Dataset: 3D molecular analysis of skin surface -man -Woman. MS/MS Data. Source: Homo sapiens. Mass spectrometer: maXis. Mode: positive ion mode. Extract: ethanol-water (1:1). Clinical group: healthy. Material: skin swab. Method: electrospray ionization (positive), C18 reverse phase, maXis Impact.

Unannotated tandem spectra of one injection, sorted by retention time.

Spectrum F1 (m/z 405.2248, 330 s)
136.9172 = 292, 144.0948 = 330, 149.0604 = 277
171.1120 = 284, 173.0935 = 307, 192.9829 = 400
195.0341 = 330, 209.0511 = 323, 291.0577 = 407
337.0942 = 277, 338.1144 = 277, 339.1142 = 384
403.2520 = 361, 405.2263 = 999

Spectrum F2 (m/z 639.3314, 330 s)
241.1362 = 246, 269.1562 = 246, 271.3252 = 251
314.9626 = 226, 323.1417 = 246, 324.1370 = 256
329.1472 = 290, 337.1053 = 999, 338.1117 = 359
469.0588 = 271, 556.2919 = 226, 584.3248 = 241
637.3525 = 295, 639.3287 = 905

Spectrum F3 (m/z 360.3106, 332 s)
95.8693 = 70, 126.9795 = 59, 132.1017 = 135
214.8221 = 66, 214.9709 = 75, 235.1508 = 77
255.2310 = 100, 256.2295 = 68, 256.2518 = 64
268.2200 = 83, 291.0272 = 64, 323.2061 = 84
343.2442 = 138, 360.3110 = 999

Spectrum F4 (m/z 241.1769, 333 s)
109.1048 = 383, 114.0996 = 391, 119.0868 = 291
160.8877 = 383, 163.0735 = 316, 186.0464 = 441
189.1647 = 333, 212.1353 = 308, 221.1862 = 316
225.1789 = 125, 239.1500 = 350, 241.1742 = 999

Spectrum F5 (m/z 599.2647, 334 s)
133.1042 = 251, 213.1133 = 217, 251.0539 = 228
353.1418 = 228, 359.1771 = 268, 365.1951 = 217
425.2518 = 297, 451.1396 = 268, 451.2960 = 314
521.3638 = 223, 537.3707 = 257, 564.8198 = 251
597.3492 = 337, 599.2611 = 999

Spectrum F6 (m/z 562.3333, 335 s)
138.1003 = 274, 143.1099 = 327, 188.0824 = 327
195.1008 = 291, 211.1366 = 303, 227.1213 = 291
267.1649 = 333, 283.2656 = 999, 342.1442 = 285
352.2187 = 422, 435.2535 = 280, 518.7316 = 274
539.2637 = 321, 559.3635 = 428

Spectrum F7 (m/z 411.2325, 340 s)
107.0875 = 356, 149.1308 = 356, 151.1083 = 318
171.1145 = 372, 175.1233 = 310, 293.1256 = 364
315.1852 = 318, 351.2074 = 418, 383.2610 = 364
388.2018 = 325, 394.1959 = 550, 409.2204 = 496
409.3062 = 612, 411.2337 = 999

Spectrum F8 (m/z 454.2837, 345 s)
103.0366 = 194, 156.9566 = 283, 231.1337 = 179
233.1257 = 175, 239.1069 = 164, 244.0963 = 164
255.2325 = 895, 256.2301 = 451, 261.0492 = 194
321.2554 = 212, 374.3252 = 220, 416.1209 = 175
452.2730 = 171, 454.2843 = 999

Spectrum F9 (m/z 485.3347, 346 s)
149.0991 = 784, 169.0227 = 707, 169.0874 = 830
228.1030 = 999, 263.1595 = 584, 270.0089 = 707
326.2290 = 753, 349.2036 = 615, 373.1328 = 599
377.9728 = 738, 442.6833 = 738, 467.2973 = 907
474.2534 = 876, 482.2831 = 784

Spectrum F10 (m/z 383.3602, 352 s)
101.0165 = 389, 145.1359 = 269, 175.1090 = 305
219.1548 = 371, 228.1573 = 329, 245.0457 = 263
293.1768 = 305, 308.2913 = 305, 309.2999 = 263
348.3378 = 305, 356.2377 = 371, 365.1996 = 263
381.2307 = 425, 383.3650 = 999

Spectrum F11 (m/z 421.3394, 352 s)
102.0511 = 24, 129.0600 = 26, 149.1089 = 32
207.8902 = 24, 209.9613 = 28, 225.1700 = 25
287.1191 = 26, 296.2946 = 43, 307.0451 = 28
326.3584 = 24, 374.8262 = 23, 376.1913 = 28
405.3045 = 26, 421.3393 = 999

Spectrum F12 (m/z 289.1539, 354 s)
116.9359 = 735, 133.0881 = 886, 134.9635 = 811
161.0519 = 716, 192.0882 = 735, 219.0134 = 659
229.2316 = 848, 231.2124 = 716, 233.0903 = 773
260.9369 = 867, 273.2100 = 999, 274.2142 = 773
277.0291 = 641, 289.1532 = 792
